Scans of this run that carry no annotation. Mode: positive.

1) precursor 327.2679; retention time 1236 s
strong (>30%): 98.9211 153.0500 233.1160 229.0141 309.1640 57.0220
medium (5-30%): 95.0521 175.0260 228.1000 85.0741 70.9750 171.0610 69.0570 97.1210 83.0151 152.0611 81.0960 66.9940 158.9900 173.0430 215.1470 123.1090

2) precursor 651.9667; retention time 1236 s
strong (>30%): 552.0001 467.8920 524.8280 509.9240 425.8080
medium (5-30%): 584.0560 482.8370 383.7980 399.9410 525.1770 634.1740 440.9310 514.0820 399.0320 355.9170 481.8311 439.7910 385.6741 398.6950 384.1050
weak (<5%): 584.6700 256.1370

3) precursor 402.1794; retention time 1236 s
strong (>30%): 225.9751 296.0790 347.2281 99.0561 224.9991 240.0940 222.0641 239.1600 300.1151 221.1081 291.0280 148.9810 171.1450
medium (5-30%): 314.0390 185.0621 166.9710 385.1781 295.1930 109.0900 254.9670 95.0880 137.0220

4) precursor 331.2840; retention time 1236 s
strong (>30%): 275.0530 99.0581 57.0041 313.2660 95.1220 70.9481 108.1151 257.1370 85.0490 81.0151 109.0711
medium (5-30%): 96.9881 151.1050 271.0601 68.9860 121.0941 123.0500 201.1411 135.0610 229.0291 149.1150 177.0690

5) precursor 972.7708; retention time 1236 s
strong (>30%): 277.2031 607.5710 295.0900 589.4691 313.2900 351.2630 184.1830
medium (5-30%): 94.9350 259.0941 165.0831 119.0700 497.4481 80.9381 627.4770 773.6600 185.1250 949.7040 553.4161 187.1121 102.0480 179.0580 132.8690

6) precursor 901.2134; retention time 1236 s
strong (>30%): 356.6721 693.1840 777.2581 651.0341 735.1310 600.9410 643.1260 441.7160 80.9730 841.1141 661.0680 618.9271
medium (5-30%): 384.9870 685.2200 623.3000 664.9690 548.9100 355.7380 884.2500 82.9480 703.0950 85.1011

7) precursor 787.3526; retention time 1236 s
strong (>30%): 310.3210
medium (5-30%): 267.2971 155.1331 95.0841 315.3080 81.0950 314.3170 292.2851 97.1070 184.1411
weak (<5%): 249.2941 137.1590 83.1161 771.3550

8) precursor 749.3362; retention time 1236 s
strong (>30%): 314.2981 396.0800 436.0540
medium (5-30%): 184.0650 375.9880 454.0020 416.0871 355.9620 71.0461 335.9680
weak (<5%): 476.2631

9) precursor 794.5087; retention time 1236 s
strong (>30%): 184.1390 262.2581 516.4951
medium (5-30%): 534.5430 696.5560 272.1920 86.0590 250.2070 518.4020 280.2380
weak (<5%): 611.4320 518.7701

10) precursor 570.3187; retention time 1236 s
strong (>30%): 95.1050 61.9070 328.2631 304.0500 109.0570 81.0671 71.0360 97.0420 370.3951 369.3510 83.0790 123.1080
medium (5-30%): 69.0200 111.1291 267.3070 184.0150 368.3920 67.0171 272.2901 137.0980 135.1350 121.0411

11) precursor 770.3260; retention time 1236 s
strong (>30%): 315.3370 316.3200 490.0570 184.1171
medium (5-30%): 314.3280 534.0050 268.2840 69.0191 238.9890 728.3190 74.0700 221.0930 111.1120 299.0580 225.0770 295.1850
weak (<5%): 251.2780 149.0500 700.5131 71.0220 368.9850

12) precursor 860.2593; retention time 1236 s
strong (>30%): 282.1981
medium (5-30%): 81.0080 239.2590 123.1101 184.1011 442.2380 264.1470 95.0510 109.1200 441.1941 83.0880 97.0370 238.0640 599.9540 111.1230
weak (<5%): 842.6990 652.1141 736.2921 137.0720

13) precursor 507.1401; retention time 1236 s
strong (>30%): 104.1200 123.0280
medium (5-30%): 184.0660 490.3870 124.0400 88.1050 89.0100 412.0710 367.1940 466.2450 142.0720 367.7541 465.8740 353.6890 379.0850 195.0480 180.8640 86.0000 242.1430 395.7041 252.2260 124.9790

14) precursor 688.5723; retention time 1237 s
strong (>30%): 184.1420 277.2190 341.3060
medium (5-30%): 632.4341 351.2680 369.2401 525.5851 617.5240 295.1471 241.1060 185.0731 270.2690 483.4821 259.0710 227.0641 97.1041 111.0131 653.5530 635.5770 356.1540 415.1471 213.1420

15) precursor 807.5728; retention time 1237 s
strong (>30%): 184.0690
medium (5-30%): 453.3290 184.9940 86.0020 211.1381
weak (<5%): 311.1011 368.2050 109.0600 607.1650 146.9480 554.4330

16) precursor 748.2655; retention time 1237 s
strong (>30%): 184.0340 519.9530 475.9200
medium (5-30%): 184.9980 476.3420 86.0440 97.0970 341.1620 239.2230 730.3151 83.0330 464.3661 442.3760 68.9800 441.4380
weak (<5%): 390.2910 81.0430

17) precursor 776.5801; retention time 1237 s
strong (>30%): 184.0970
medium (5-30%): 185.1290 186.0621 441.3401
weak (<5%): 142.0640

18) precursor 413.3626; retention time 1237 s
strong (>30%): 301.1180 395.3401 71.0040 95.0890 111.1460 81.0590 123.1620 56.9081 109.1130 129.0400 150.9860 83.0540 171.0260 85.1001
medium (5-30%): 69.0210 188.9940 133.0110 313.0760 101.0650 225.2360 161.0810 137.0780

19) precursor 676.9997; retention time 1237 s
strong (>30%): 554.0110 427.7850 385.8240 511.9280 469.8970 526.8890
medium (5-30%): 400.7521 384.7820 442.7921 184.0451 357.8880 468.9690 483.7541 484.8020 401.7281 485.1200 586.0171 218.2611 426.9320 356.9630 217.1350 338.1410

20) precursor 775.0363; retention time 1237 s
strong (>30%): 311.2330 310.2451 509.8500 268.3221 184.1150
medium (5-30%): 425.8581 513.8751 95.0980 541.9291 577.9140 467.9261 267.2440 169.0710 715.1110 604.9611 123.0760 383.8690 81.0930 466.9850 355.7691 591.0580 482.7730

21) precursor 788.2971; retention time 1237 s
strong (>30%): 310.3430
medium (5-30%): 267.2961 155.1221 95.1111 292.2990
weak (<5%): 123.1590 137.1301 249.2751

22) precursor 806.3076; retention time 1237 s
strong (>30%): 184.0750
medium (5-30%): 311.2460 490.0110 310.2421 95.1000 85.9911 83.0160 552.3950 80.9901 109.0870
weak (<5%): 123.1110 267.2941 609.5400 97.0800

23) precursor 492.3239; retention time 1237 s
strong (>30%): 363.1901 102.1180 74.1021 419.2740
medium (5-30%): 307.0570 149.0040 85.0820 71.0510 475.3260 56.9570 236.1951 436.3051 346.2961 123.0990 264.1180
weak (<5%): 351.2950 216.0410 285.2061

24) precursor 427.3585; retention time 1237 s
strong (>30%): 203.0660 204.0511
medium (5-30%): 139.0961 185.1111 71.0861 140.0670 186.0571 57.0110 121.1441 165.0900 122.0620 166.0901 97.0881
weak (<5%): 372.3120 81.0591 68.9980 149.0310

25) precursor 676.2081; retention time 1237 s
strong (>30%): 184.1501 216.2580

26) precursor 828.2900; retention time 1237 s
strong (>30%): 184.1080 307.2440
medium (5-30%): 683.9670 684.2980 726.1240 712.2740 627.8680 570.0411 654.1000 698.3790 645.6151 556.9300 726.7040 754.4320 697.9720 184.9441 626.0360 754.0301 782.2031 628.1950 571.0170 768.1710

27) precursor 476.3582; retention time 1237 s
strong (>30%): 239.0420 381.2990 224.9980 299.0360 295.0970 221.1150 369.0970 149.0250 364.1910 167.0361
medium (5-30%): 117.0930 363.1690 339.3300 281.1310 354.9911 73.0060 313.0580 308.1290 420.2670 307.1360 227.0510 199.1911

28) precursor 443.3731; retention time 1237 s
strong (>30%): 387.1960 203.0570 239.0701 221.1210 201.0470 331.0681 68.8831 149.0031
medium (5-30%): 95.1120 165.0060 167.0370 185.2360 139.1330 425.3070 119.1220 137.1070 299.1100 81.0950 183.0370 111.1280 359.9951 109.0320

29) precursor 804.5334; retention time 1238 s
strong (>30%): 184.0370 551.4031 495.3321 607.4250
medium (5-30%): 267.3260 439.2280 621.5530 86.0940 184.9370
weak (<5%): 663.4451 310.1590

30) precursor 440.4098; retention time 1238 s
strong (>30%): 328.0891 384.1850 327.1670 340.3091
medium (5-30%): 383.1200 56.9751 283.2640
weak (<5%): 380.2591

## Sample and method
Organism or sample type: Homo sapiens
Mass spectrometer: Orbitrap Eclipse
Study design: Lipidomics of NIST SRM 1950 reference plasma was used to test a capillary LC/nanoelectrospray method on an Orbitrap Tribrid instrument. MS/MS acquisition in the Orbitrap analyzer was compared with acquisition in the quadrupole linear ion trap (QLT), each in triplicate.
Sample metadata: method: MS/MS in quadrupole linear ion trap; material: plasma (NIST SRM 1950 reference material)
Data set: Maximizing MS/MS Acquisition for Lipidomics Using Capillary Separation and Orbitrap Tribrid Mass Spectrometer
